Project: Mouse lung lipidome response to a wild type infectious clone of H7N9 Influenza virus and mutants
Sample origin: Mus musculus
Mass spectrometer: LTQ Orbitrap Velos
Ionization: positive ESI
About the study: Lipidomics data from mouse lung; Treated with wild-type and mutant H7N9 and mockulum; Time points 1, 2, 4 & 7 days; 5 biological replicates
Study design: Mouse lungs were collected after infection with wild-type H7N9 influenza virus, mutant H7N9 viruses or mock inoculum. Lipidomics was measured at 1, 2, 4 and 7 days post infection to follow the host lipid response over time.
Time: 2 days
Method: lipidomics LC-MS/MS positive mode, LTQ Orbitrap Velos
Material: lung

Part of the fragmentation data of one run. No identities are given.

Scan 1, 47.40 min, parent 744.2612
184.0334 2
223.0628 3
281.0314 8
297.0688 6
340.9570 4
355.0173 24
371.0474 25
429.0453 100
429.8746 3
445.0788 42
519.1097 5
651.2194 7
667.0215 40
681.1388 30
684.4235 2
726.5568 3

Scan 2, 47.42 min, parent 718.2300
184.0615 5
281.1215 5
283.1013 4
298.1599 3
355.1391 11
356.0986 5
357.0546 13
371.2179 8
372.0596 5
373.1321 10
429.1027 23
430.1276 19
431.1437 53
445.2578 12
446.1433 14
447.1352 26
521.2730 4
653.0938 11
667.4771 3
669.0862 100
669.8058 3
683.2546 58

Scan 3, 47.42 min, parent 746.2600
184.0776 14
281.0635 7
297.0894 6
299.0709 6
355.1583 15
356.1430 8
357.1027 18
371.1057 17
372.1459 7
373.1860 13
429.1255 38
430.0903 38
431.1092 85
445.1315 15
446.1673 13
447.1213 42
575.5126 100
653.1654 9
668.3282 8
669.2688 54
683.2063 54
728.6570 9

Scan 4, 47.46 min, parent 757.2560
184.0802 100
185.0722 27
186.0561 15
349.3328 9
457.4226 7
475.0718 9
573.4512 13
574.5796 13
587.5049 8
609.2881 8
612.6476 8
616.8179 9
658.6254 7
659.7379 11
693.5563 13
697.6071 72
698.5144 67
699.4961 11
727.1112 7
738.6757 13
739.5164 26
740.7880 9

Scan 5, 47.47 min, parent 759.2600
184.0271 100
184.9514 11
281.1332 14
282.1116 13
341.1451 5
342.1714 4
355.1494 5
429.1180 6
430.1844 15
453.6628 3
503.0291 12
504.2137 33
580.1249 8
587.5706 4
593.3209 4
594.2299 6
661.4363 3
699.6051 6
700.5840 4
723.0609 3
741.7417 8
742.7676 4

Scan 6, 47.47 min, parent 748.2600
183.9674 57
357.0813 36
359.0475 20
372.1936 13
373.1322 33
374.1618 21
429.1784 20
430.1081 40
431.0461 100
432.1428 86
433.0948 74
446.1557 17
447.1338 46
448.0412 23
449.2028 42
576.5217 41
577.5718 40
671.1930 84
684.3585 16
685.2871 93
729.6454 15
730.6808 18

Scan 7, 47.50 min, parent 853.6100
324.2331 10
350.2762 14
361.2485 7
387.3057 6
441.2504 2
467.2057 2
522.2542 3
542.2709 17
568.3328 9
609.5276 100
808.4622 25

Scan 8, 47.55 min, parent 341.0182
73.0517 3
81.0578 11
83.0766 5
95.1264 10
109.1373 6
123.0570 12
137.0736 6
151.0906 4
181.0828 5
211.1248 4
249.2516 7
253.2787 4
265.3115 5
267.2784 24
281.0909 12
285.2124 27
295.1045 7
305.2422 5
322.2607 12
323.1621 20
324.9233 100
325.9667 14

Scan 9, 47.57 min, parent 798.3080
184.0768 12
537.4814 4
553.5613 5
577.6464 10
578.5930 46
579.6467 67
580.5500 100
581.5496 35
582.2430 4
603.6573 16
613.6981 13
624.5920 4
625.6204 10
626.5582 67
627.6392 20
639.5697 4
667.2026 7
717.5693 4
734.8721 6
752.8101 5
779.6981 7
780.5897 16

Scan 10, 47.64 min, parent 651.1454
140.9876 9
145.1209 13
157.1084 9
171.1272 12
183.1457 16
211.0861 12
213.1109 10
325.2303 10
341.3099 100
367.2492 11
429.0413 10
489.2302 11
538.3379 10
593.6838 16
594.3451 76
595.3323 68
605.6684 11
606.6719 12
615.2804 11
632.4072 18
633.4645 71
634.4539 13

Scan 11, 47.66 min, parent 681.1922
163.0349 11
207.0422 8
237.0854 100
281.0718 2
311.0900 13
355.1053 3
385.0878 11
429.1486 2
459.1819 12
624.4501 2
662.4750 26
663.4696 12

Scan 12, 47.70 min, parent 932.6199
94.1266 2
100.9275 2
134.9486 2
159.0565 3
167.1302 2
278.3237 3
286.9906 100
287.9942 16
341.3042 3
386.8123 2
402.9368 3
511.1197 3
570.0555 3
590.1950 3
626.2430 3
718.2390 3
772.8642 3
787.4871 3
884.1616 3

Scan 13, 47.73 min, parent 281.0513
123.0829 7
133.0883 3
135.1328 3
137.1204 3
139.0587 4
149.0829 6
151.0746 4
167.1078 3
169.0318 8
183.2245 6
185.1014 3
191.1168 3
211.1201 2
221.1788 13
221.9961 3
235.2652 13
237.2685 4
245.2434 14
253.0882 3
263.2161 100
265.2002 5
281.0496 6

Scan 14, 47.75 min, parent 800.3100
184.0641 45
313.3260 16
429.1143 18
469.2990 13
503.3754 16
543.2560 13
581.3749 72
582.3380 28
615.6818 27
627.7386 18
628.6395 26
631.4604 14
659.5950 18
669.2609 17
737.5771 22
740.5588 14
741.7061 14
743.4539 62
744.5757 49
781.7799 46
782.6128 100
783.2690 17

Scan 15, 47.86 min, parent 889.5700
269.2367 2
341.2700 2
343.3781 5
344.2816 5
395.4220 2
605.4106 2
627.5955 20
628.5438 33
629.5846 100
630.5084 5
704.7557 4
813.5404 4
826.5533 2
831.5835 7
844.4548 2
871.5830 13

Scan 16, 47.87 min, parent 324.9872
120.0048 4
120.9745 5
123.1030 10
151.0805 7
192.1111 6
199.1601 6
211.2161 10
221.1231 4
237.2850 9
261.2631 5
265.1936 20
267.1763 15
268.2419 5
271.2007 9
279.1578 16
279.9814 9
281.1306 7
289.1998 17
293.2452 5
306.3034 35
307.2245 100
308.1616 11

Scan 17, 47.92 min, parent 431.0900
98.9844 10
147.0657 2
149.0451 30
150.0441 3
151.0417 9
167.0556 6
169.0520 2
208.9531 3
225.0430 4
227.0399 3
326.9842 4
341.0188 11
342.0192 13
343.0162 63
344.9964 3
359.0294 19
360.0298 22
361.0268 100
431.0877 18

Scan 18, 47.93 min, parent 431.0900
320.8932 3
341.0204 18
342.0119 23
343.0186 100
360.9958 3

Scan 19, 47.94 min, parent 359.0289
165.1111 9
195.1531 14
211.1158 10
245.2441 10
247.1273 22
269.1256 11
272.1358 9
277.2185 11
285.2402 9
287.3590 12
295.2094 10
296.2430 41
299.2415 43
301.1726 25
313.2396 37
314.2170 100
317.0893 44
323.2549 12
336.0028 14
341.3215 77
342.2461 50
350.3569 11

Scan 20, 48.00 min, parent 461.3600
112.9954 6
141.0451 31
149.0287 10
155.1360 27
289.0498 60
303.0828 41
307.2425 15
321.2549 13
390.3862 3
445.1136 100

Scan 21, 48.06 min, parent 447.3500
85.0926 3
99.0499 3
141.0331 13
289.0196 20
307.1052 5
342.9797 4
430.2988 3
431.0686 100
431.7340 5

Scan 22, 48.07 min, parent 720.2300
184.0069 100
185.0181 11
431.1458 7
432.1747 3
433.1104 7
446.5187 3
447.1991 2
449.1683 2
655.1832 3
671.2341 10
675.6691 3
685.2640 7
701.5847 11
702.5468 17

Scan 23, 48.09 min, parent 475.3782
83.0841 16
99.0886 48
113.0693 33
141.0334 70
148.9836 18
155.0530 50
166.9582 8
169.0500 39
289.0580 100
303.2455 75
307.1740 78
317.1208 58
321.1534 43
335.2211 50
339.3573 11
401.0513 5
412.2734 5
417.2014 7
418.7212 5
419.3266 23
430.3410 9
457.4645 19

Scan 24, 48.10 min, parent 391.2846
71.1048 12
113.0722 37
149.0057 100
167.0070 18
260.0773 3
261.1213 17
277.8810 3
279.1595 88
373.4319 9

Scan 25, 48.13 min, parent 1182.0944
573.1498 18
601.0747 42
673.1780 13
701.1177 61
1162.6755 4
1163.8374 9
1165.0504 100

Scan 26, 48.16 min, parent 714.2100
266.9519 4
355.0144 63
371.0300 100
371.6945 4
373.0607 4
491.0884 3
506.4290 4
507.1280 12
531.5368 5
563.1058 2
572.5862 2
573.5646 4
609.1256 6
651.3037 3
654.6847 6
655.4204 32
669.3700 7
695.6619 3
696.4344 7

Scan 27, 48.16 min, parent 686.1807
149.0452 19
184.0722 10
221.0848 23
223.0639 25
225.0432 26
227.0414 7
281.0512 17
285.0106 38
287.0070 8
299.0628 26
341.0194 19
342.0165 9
343.0166 20
355.0702 100
356.0716 10
357.0675 21
359.0294 43
360.0303 16
361.0261 33
402.9813 10
429.0916 9
431.0850 10

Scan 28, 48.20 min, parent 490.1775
111.1218 4
123.0726 8
139.1575 3
184.2373 3
307.1728 5
342.1719 3
360.3875 4
367.3071 3
391.3631 9
401.2025 12
402.0985 40
403.0017 8
416.0835 4
427.3672 20
430.1078 13
431.3215 6
432.3130 5
445.3013 100
454.4217 4
471.4556 12
472.4514 36
473.3241 19

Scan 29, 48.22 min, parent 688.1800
266.9532 3
268.9908 2
355.0478 41
356.0611 23
357.0355 47
357.6774 2
371.0916 76
372.1013 48
373.0741 100
374.1070 4
375.0207 4
431.0837 3
547.4950 22
669.5838 3
670.5352 4
671.2021 5

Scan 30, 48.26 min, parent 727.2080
184.0602 6
352.3776 5
416.9525 6
457.5069 7
539.4645 6
543.5468 13
544.5488 19
578.3834 4
591.5607 10
625.7303 6
627.5198 5
629.6127 36
633.6608 5
648.5693 8
664.4446 28
667.5275 100
668.4709 93
669.4889 9
682.5175 47
708.9364 14
709.7111 12
710.7228 7

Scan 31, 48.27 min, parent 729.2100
184.0477 100
185.0786 7
346.3934 4
416.1659 5
489.0333 4
539.3156 4
551.7886 4
588.6542 7
609.6598 5
630.7492 16
631.6570 6
635.4657 4
638.4648 4
641.4114 4
644.0560 5
668.6440 5
669.4565 21
670.6295 19
684.5696 4
710.6609 6
711.7560 13
712.9414 6

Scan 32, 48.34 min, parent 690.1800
183.9992 18
268.9770 3
354.9903 15
356.0976 21
357.0443 53
358.1022 20
359.0320 31
371.0336 29
372.0353 41
373.0629 100
374.0763 51
375.0473 70
431.1358 2
433.2324 3
451.1052 3
548.4402 2
549.4836 7
671.6437 6
672.7767 13

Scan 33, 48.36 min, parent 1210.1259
520.5676 34
529.1583 27
564.9871 18
565.8656 43
579.4379 28
608.4500 38
629.7722 28
744.7821 25
771.6309 23
772.3873 37
931.4823 36
939.7561 30
968.9858 24
1089.2651 60
1125.3945 19
1128.5714 20
1132.2528 28
1136.2220 29
1146.8203 43
1151.6493 17
1175.8973 34
1191.8833 100

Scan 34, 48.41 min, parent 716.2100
223.0986 3
267.0004 6
334.0750 4
355.0139 42
356.1128 31
357.1090 28
371.0554 76
372.1050 32
373.0780 100
374.1294 10
429.1209 28
431.1228 5
445.1700 5
449.1340 3
651.2014 7
653.1569 4
667.2343 14
669.6667 3
671.0808 5
681.1924 4
698.3297 4
699.4497 4

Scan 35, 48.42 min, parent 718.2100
184.1575 74
355.0899 26
356.0542 11
357.1664 73
358.0872 13
359.1956 25
371.2176 37
372.0919 32
373.1193 100
374.1126 42
375.0800 24
415.1372 12
429.1906 30
431.1465 37
446.3765 19
447.3145 15
619.5822 16
620.5693 13
655.4174 13
669.1885 43
683.2035 32
700.2911 31

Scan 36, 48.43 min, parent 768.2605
184.0721 25
184.8869 4
198.7872 4
551.5151 100
552.1234 4
577.3435 5
626.5950 4
627.5831 58
631.7212 4
643.5093 6
669.6410 13
670.5844 4
704.7701 4
705.6425 6
708.1425 25
709.4318 55
710.4441 5
722.7657 6
723.8105 6
732.8768 6
749.5876 7
750.6417 21

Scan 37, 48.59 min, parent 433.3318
85.1179 32
99.0769 17
127.0742 54
141.0604 59
148.9930 25
208.8606 3
211.0273 6
275.0482 99
289.0512 100
293.1758 28
307.1864 28
318.9721 6
320.9252 36
322.8972 28
323.8739 3
342.9565 6
344.0224 6
344.9975 15
388.2381 3
414.8029 4
415.4431 11
416.3297 3

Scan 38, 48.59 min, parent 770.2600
100.1124 21
116.9617 4
184.0734 100
201.9848 3
369.1190 4
412.3442 4
485.2132 4
495.7903 4
503.7569 4
587.4682 7
654.0154 4
658.2618 4
660.8148 4
745.7706 4
762.8991 4

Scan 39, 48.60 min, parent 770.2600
184.0443 79
383.2415 16
385.2707 16
386.2319 40
388.2626 14
465.2944 17
485.1473 15
490.8718 18
518.3648 13
552.4340 30
553.5729 31
585.4670 27
597.5382 16
599.5817 19
627.5459 13
628.6095 29
629.6132 59
710.4487 86
711.4895 100
712.5100 19
734.7384 18
752.5425 76

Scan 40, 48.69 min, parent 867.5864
292.0917 8
564.0519 8
565.1763 16
566.1624 22
583.3107 10
604.6407 32
623.6829 11
655.3239 8
681.6404 19
682.6272 100
740.2052 10
750.4790 11
782.5980 43
787.0308 11
788.1648 17
804.1527 98
805.0742 10
807.5321 18
808.6488 15
809.5341 14
849.6279 65
850.8218 19

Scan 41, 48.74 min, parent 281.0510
123.1219 6
127.1180 3
137.1398 5
151.0585 6
155.0910 4
165.0250 4
179.1504 5
183.2179 5
191.1743 3
193.1465 7
206.1656 4
207.1300 8
209.1415 7
211.1768 6
221.1811 13
223.1438 8
235.2648 14
239.0669 11
245.2392 27
253.2096 6
263.1387 100
264.0889 14

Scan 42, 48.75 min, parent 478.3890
99.0064 29
100.1124 85
100.9735 29
103.9304 30
109.1017 35
115.0748 33
123.0812 31
131.1673 26
149.0235 77
154.1588 34
184.0737 100
189.1659 30
327.1431 26
372.9669 31
376.0127 32
417.6787 32
460.3353 39

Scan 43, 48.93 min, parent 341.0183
95.1078 24
97.1055 31
109.1395 23
123.1001 26
136.9997 24
151.1101 14
165.1744 20
193.1383 14
253.1197 19
263.1858 16
265.2393 13
267.2264 65
281.2211 80
285.2076 75
295.3356 20
296.2025 18
299.2135 51
322.2568 19
323.1829 81
324.1834 17
324.9899 100
325.9438 65

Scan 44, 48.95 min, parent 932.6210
286.9352 31
287.9074 5
341.2754 3
627.5201 100
628.3647 5
668.5834 2
887.6843 3
914.6100 3

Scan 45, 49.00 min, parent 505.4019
221.0539 8
222.0611 8
281.0978 24
283.0518 32
284.1013 9
356.2971 7
406.2291 10
415.2403 8
417.0868 19
431.2560 25
445.2216 8
446.2478 7
447.1543 23
460.2322 93
469.4930 9
471.3399 11
486.7379 14
487.5031 100
488.3968 46
489.1862 66
490.1667 11
497.1697 21

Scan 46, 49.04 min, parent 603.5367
135.0773 3
136.9989 2
149.0491 4
161.1031 3
163.1162 3
175.0666 3
177.1270 4
245.2218 4
247.2285 2
249.2094 4
263.1621 21
265.1619 19
267.2035 10
301.2490 2
319.2180 23
321.2716 5
341.2760 4
529.5688 11
545.3455 5
547.5507 3
585.4910 7
603.5395 100

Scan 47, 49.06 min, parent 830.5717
183.9931 100
184.8159 4
222.0329 2
385.2745 2
446.3418 4
526.2926 2
645.5894 6
646.5559 6
647.4708 4
729.6035 4
770.4589 40
771.5198 32
772.5126 3
812.7189 9

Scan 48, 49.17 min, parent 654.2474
223.0530 5
227.1573 5
267.1605 4
313.1833 4
341.1974 11
355.0314 25
367.3187 14
368.2797 5
369.2584 5
371.0085 100
429.0563 6
445.0931 51
519.2420 10
530.5446 5
590.6725 7
591.5906 12
608.5777 7
609.6126 6
635.7249 6
636.4274 11
637.4062 6
638.1741 11

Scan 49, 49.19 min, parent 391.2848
71.0904 13
113.0446 38
148.9194 100
167.0017 21
261.0002 30
279.0690 96
279.8982 2
373.2455 7

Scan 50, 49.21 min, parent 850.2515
222.9669 2
266.9809 5
280.9801 13
297.0483 3
341.0353 6
355.0223 56
355.8393 2
371.0753 17
429.0716 15
445.0781 19
503.1776 18
519.0648 5
577.2168 12
593.1423 4
798.9875 3
813.1382 2
813.8777 4
815.1042 100
815.8888 3

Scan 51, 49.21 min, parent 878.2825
207.0204 2
223.0879 3
266.9395 7
280.9910 22
296.9871 7
341.0078 9
355.0406 100
371.0767 34
389.1237 3
429.0510 24
445.1055 31
503.0690 22
519.1591 8
576.6501 3
577.2874 11
593.1715 4
799.0891 3
813.5444 2
815.0934 48

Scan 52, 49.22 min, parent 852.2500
280.9847 6
341.0563 4
355.0178 22
356.0487 13
357.0544 20
371.0388 9
373.0789 8
429.0845 4
430.0719 5
431.0457 6
445.1594 4
446.0237 5
447.0428 11
503.1618 4
504.2260 4
505.0941 11
521.2086 4
577.8262 4
579.0783 8
793.4585 4
817.0308 100
817.7483 5

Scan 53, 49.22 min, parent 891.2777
372.2788 24
389.1625 39
405.2617 36
504.4476 31
505.2421 26
603.5292 60
606.4014 23
607.4265 43
627.6324 25
628.7052 67
669.5174 37
670.2402 21
712.3976 25
772.9319 36
780.6705 49
795.9391 24
802.5844 30
827.7229 22
832.6685 37
847.9248 66
858.5680 24
873.7299 100

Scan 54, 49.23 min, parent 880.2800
281.0861 23
282.0587 8
283.0164 9
341.0388 15
355.0298 100
356.0386 44
357.0520 60
371.0921 20
372.1260 12
373.1010 14
429.1295 22
431.1402 28
445.1606 22
446.0999 9
447.1750 14
503.2290 12
504.2340 15
505.1342 30
521.2524 12
579.1289 20
815.9844 12
817.1898 92

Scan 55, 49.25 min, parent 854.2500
282.1262 5
355.1033 14
356.0811 12
357.0853 30
358.0245 17
359.0364 9
373.1358 10
374.1276 5
430.1564 4
431.1934 7
446.1928 4
447.0888 8
449.2063 5
505.2171 7
506.1897 5
507.1628 6
579.2706 4
580.3199 5
581.2640 6
817.2183 5
818.5320 30
819.2594 100

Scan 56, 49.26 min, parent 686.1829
149.0451 4
223.0638 62
225.0432 23
266.9994 3
281.0515 43
285.0100 25
297.0833 5
299.0622 61
341.0184 9
355.0703 100
359.0294 15
371.1018 2
429.0891 15

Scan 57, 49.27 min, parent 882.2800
281.0594 15
282.9806 17
343.0700 11
355.0705 45
356.0858 32
357.0572 75
358.0323 40
359.1015 21
371.1483 16
372.2329 13
373.1076 17
431.1441 21
433.1260 12
445.2163 12
446.2005 16
447.1660 26
448.1464 11
505.1923 23
506.1541 14
580.2946 10
597.1658 10
819.0657 100

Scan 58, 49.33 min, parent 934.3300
287.0592 51
288.1959 10
326.2397 10
511.4767 6
628.6086 18
629.6864 100
650.4417 7
653.6829 7
674.5410 33
762.5352 6
787.6681 6
794.5847 7
833.9105 9
849.4893 10
852.7786 11
873.3918 6
874.3110 9
876.4856 12
878.7755 6
889.9539 10
898.6328 8
916.1942 40

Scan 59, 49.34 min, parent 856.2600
184.0234 37
769.6174 68
821.3075 100

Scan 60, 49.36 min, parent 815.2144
183.9566 50
184.8984 6
206.9468 13
208.0509 5
355.0444 25
429.0463 6
503.0863 6
544.3356 16
545.3112 6
607.5444 6
608.4720 14
628.6709 9
629.5972 61
630.5908 100
673.5635 42
674.5256 65
755.4945 16
756.4863 9
782.7336 5
783.7679 5
796.7095 6
797.6696 17

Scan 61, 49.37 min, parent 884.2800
268.9190 11
281.0663 13
283.0694 25
355.1036 18
356.1013 12
357.0840 62
358.0415 49
359.0591 48
360.0970 20
373.1290 25
375.0932 22
431.0981 12
433.1765 14
448.1312 11
449.1863 28
504.9816 18
506.2717 14
507.1787 12
582.2023 17
797.5789 20
820.4883 26
821.3290 100

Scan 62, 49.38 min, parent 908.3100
341.1157 14
355.1089 39
369.3373 12
371.1425 22
429.1938 23
445.2466 18
489.1841 12
593.5994 13
603.4548 100
627.4473 22
647.5366 23
648.6630 22
725.6456 27
726.6051 58
832.4989 33
847.9536 18
848.8754 22
850.6772 22
878.1685 16
889.9830 37
890.7290 54
891.6558 21

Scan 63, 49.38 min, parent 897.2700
265.9969 14
283.0082 14
341.1212 12
372.7357 17
429.1768 20
447.1117 13
560.4595 16
637.7746 33
653.6512 26
675.4253 22
711.7880 13
712.8257 13
799.7059 19
802.2607 15
809.6517 19
837.4995 13
838.6710 24
862.0874 40
878.6091 36
879.5623 100
881.3165 39
890.5333 12
